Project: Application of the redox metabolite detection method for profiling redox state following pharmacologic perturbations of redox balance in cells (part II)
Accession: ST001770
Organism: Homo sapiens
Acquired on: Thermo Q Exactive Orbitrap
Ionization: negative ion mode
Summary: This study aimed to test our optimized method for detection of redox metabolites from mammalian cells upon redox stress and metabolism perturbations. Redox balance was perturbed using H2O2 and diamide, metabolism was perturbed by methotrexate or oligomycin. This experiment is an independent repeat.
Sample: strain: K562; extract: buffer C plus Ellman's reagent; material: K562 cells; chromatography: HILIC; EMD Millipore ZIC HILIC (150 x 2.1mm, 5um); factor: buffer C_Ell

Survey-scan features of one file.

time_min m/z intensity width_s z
6.23 264.013 7.4e4 15 -
6.23 193.024 6.3e4 28 -
6.27 253.032 2.4e5 15 1
6.27 183.987 1.5e5 17 -
6.27 268.044 1.1e5 16 -
6.27 148.063 9.7e4 15 -
6.27 210.039 7.9e4 17 -
6.27 141.017 7.6e4 13 -
6.27 130.015 6.0e4 17 -
6.27 247.994 6.0e4 15 -
6.27 255.013 5.7e4 18 -
6.31 146.966 5.0e5 11 -
6.31 685.205 5.0e5 16 1
6.31 342.097 4.8e5 16 2
6.31 333.092 4.6e5 13 1
6.31 411.128 1.3e5 12 -
6.31 213.997 1.1e5 11 -
6.31 501.925 9.4e4 14 1
6.31 154.088 6.3e4 17 -
6.31 201.997 6.0e4 11 -
6.34 213.013 7.6e5 22 1
6.34 301.042 1.1e5 20 -
6.34 352.214 9.4e4 21 -
6.34 234.995 7.5e4 8 -
6.34 342.045 7.0e4 18 -
6.34 273.076 6.7e4 11 -
6.34 396.088 6.5e4 9 -
6.34 297.991 6.0e4 8 -
6.36 364.038 2.0e5 7 -
6.36 270.102 1.4e5 26 -
6.36 471.951 5.9e4 4 -
6.38 121.051 4.4e5 19 -
6.38 181.072 3.0e5 13 -
6.38 409.110 1.5e5 8 -
6.38 449.969 1.2e5 3 -
6.38 368.108 9.6e4 7 -
6.38 241.083 8.2e4 5 -
6.38 689.026 8.2e4 6 -
6.40 430.085 4.8e5 8 1
6.40 537.998 3.4e5 7 1
6.40 295.034 1.4e5 10 -
6.41 127.997 9.7e5 6 -
6.41 189.004 8.9e5 15 -
6.41 319.079 7.1e5 7 1
6.41 229.977 4.6e5 8 -
6.41 442.969 4.3e5 6 -
6.41 424.069 3.6e5 4 -
6.41 342.984 3.5e5 8 -
6.41 339.124 3.4e5 9 -
6.41 227.961 3.2e5 7 -
6.41 557.020 3.1e5 9 1
6.41 152.003 2.5e5 6 -
6.41 796.939 2.5e5 11 -
6.41 408.091 2.3e5 5 -
6.41 516.017 2.1e5 5 -
6.41 322.115 1.8e5 6 -
6.41 804.932 1.8e5 11 -
6.41 426.968 1.7e5 5 -
6.41 265.148 1.7e5 5 -
6.41 325.041 1.7e5 9 -
6.41 297.154 1.7e5 5 -
6.41 531.981 1.6e5 8 -
6.41 295.026 1.6e5 5 -
6.41 584.978 1.4e5 9 1
6.41 517.213 1.1e5 6 -
6.41 309.102 9.8e4 9 -
6.41 503.196 9.6e4 6 -
6.41 673.073 9.4e4 8 -
6.41 379.015 8.4e4 9 -
6.43 555.004 6.7e5 6 1
6.43 323.062 1.4e5 8 -
6.43 328.049 9.7e4 5 -
6.45 152.989 9.1e5 15 -
6.45 155.010 7.4e5 6 -
6.45 774.959 6.2e5 9 -
6.45 181.992 6.1e5 11 -
6.45 378.988 6.1e5 6 1
6.45 782.951 6.0e5 9 1
6.45 452.096 5.5e5 8 1
6.45 176.057 5.2e5 6 -
6.45 119.035 4.0e5 13 -
6.45 408.106 4.0e5 9 -
6.45 187.073 3.8e5 9 -
6.45 123.015 3.7e5 9 -
6.45 368.982 3.2e5 5 -
6.45 291.009 3.0e5 6 -
6.45 91.249 2.7e5 9 -
6.45 595.976 2.6e5 6 1
6.45 122.007 2.3e5 9 -
6.45 576.080 2.2e5 9 1
6.45 253.050 1.8e5 4 -
6.45 351.960 1.7e5 5 -
6.45 170.997 1.7e5 13 -
6.45 464.917 1.6e5 7 -
6.45 248.021 1.6e5 7 -
6.45 255.990 1.3e5 5 -
6.45 264.161 1.3e5 82 -
6.45 402.947 1.2e5 10 -
6.45 462.968 1.2e5 7 -
6.45 425.004 1.1e5 9 -
6.45 283.069 1.1e5 10 -
6.45 598.062 1.1e5 11 -
6.45 279.048 1.1e5 6 -
6.45 575.029 1.0e5 6 -
6.45 277.944 1.0e5 6 -
6.45 422.230 9.7e4 8 -
6.47 391.033 3.3e5 11 -
6.47 565.006 1.4e5 7 -
6.49 239.060 8.5e5 6 1
6.49 111.020 4.0e5 9 -
6.49 292.011 3.5e5 9 -
6.49 229.987 2.6e5 22 -
6.49 381.032 2.3e5 10 -
6.49 240.013 2.0e5 9 -
6.49 122.991 1.8e5 41 -
6.49 323.038 1.5e5 5 -
6.49 579.002 1.3e5 13 -
6.49 347.038 1.1e5 5 -
6.49 586.994 9.3e4 11 -
6.49 229.003 9.1e4 3 -
6.49 249.056 9.0e4 6 -
6.49 380.936 8.7e4 6 -
6.49 557.986 8.3e4 6 -
6.49 284.268 7.1e4 16 -
6.49 277.992 6.7e4 5 -
6.49 365.175 6.6e4 9 -
6.49 333.020 6.6e4 7 -
6.49 576.986 6.4e4 15 -
6.49 298.157 5.7e4 10 -
6.50 336.058 3.1e5 9 1
6.50 273.985 5.6e4 6 -
6.52 144.030 7.3e5 11 -
6.52 136.041 3.6e5 7 -
6.52 203.020 3.2e5 11 -
6.52 126.020 3.2e5 11 -
6.52 449.970 2.8e5 5 -
6.52 471.951 2.3e5 7 -
6.52 253.032 1.7e5 11 -
6.52 110.991 1.1e5 22 -
6.52 241.218 8.9e4 101 -
6.52 199.098 8.0e4 17 -
6.52 275.980 6.3e4 22 -
6.52 229.008 5.8e4 7 -
6.52 269.249 5.7e4 48 -
6.54 556.930 6.7e4 4 -
6.56 146.966 6.8e5 9 -
6.56 116.035 6.1e5 13 -
6.56 74.025 3.8e5 13 -
6.56 231.024 3.1e5 8 1
6.56 416.948 2.8e5 30 -
6.56 98.025 1.6e5 13 -
6.56 104.035 1.5e5 9 -
6.56 273.076 1.4e5 8 -
6.56 350.976 1.3e5 14 -
6.56 286.920 1.2e5 15 -
6.56 501.925 7.2e4 7 -
6.56 335.063 6.9e4 16 -
6.56 315.082 6.6e4 7 -
6.56 279.233 6.3e4 54 -
6.56 394.939 6.3e4 23 -
6.56 84.046 6.2e4 9 -
6.56 234.995 5.7e4 9 -
6.56 114.020 5.7e4 48 -
6.58 256.094 7.3e4 10 -
6.59 121.030 6.2e5 13 -
6.59 137.036 2.1e5 13 -
6.59 297.071 1.8e5 13 1
6.59 176.003 1.7e5 11 -
6.59 168.028 1.6e5 9 -
6.59 183.987 1.4e5 11 -
6.59 213.997 1.1e5 13 -
6.59 203.104 1.1e5 11 -
6.59 157.087 9.7e4 98 -
6.59 272.026 7.3e4 8 -
6.59 201.997 6.4e4 9 -
6.63 338.074 7.2e5 12 1
6.63 143.108 7.2e5 39 -
6.63 368.030 8.9e4 11 -
6.63 158.127 7.9e4 100 -
6.63 273.026 7.7e4 12 -
6.63 150.042 6.9e4 11 -
6.63 276.016 5.9e4 11 -
6.63 193.036 5.8e4 26 -
6.65 226.084 2.6e5 11 1
6.67 91.022 9.3e5 9 -
6.67 190.010 1.9e5 22 -
6.67 359.002 1.9e5 13 -
6.67 164.072 1.6e5 93 -
6.67 324.034 1.4e5 22 -
6.67 342.045 1.1e5 19 1
6.67 205.160 1.1e5 98 -
6.67 185.022 1.1e5 13 -
6.67 317.019 9.3e4 10 -
6.67 301.042 8.8e4 13 -
6.67 820.576 7.2e4 46 -
6.67 381.971 6.5e4 17 -
6.69 280.044 1.0e5 21 -
6.70 146.082 5.0e5 13 -
6.70 387.822 3.1e5 10 -
6.70 189.088 1.7e5 15 -
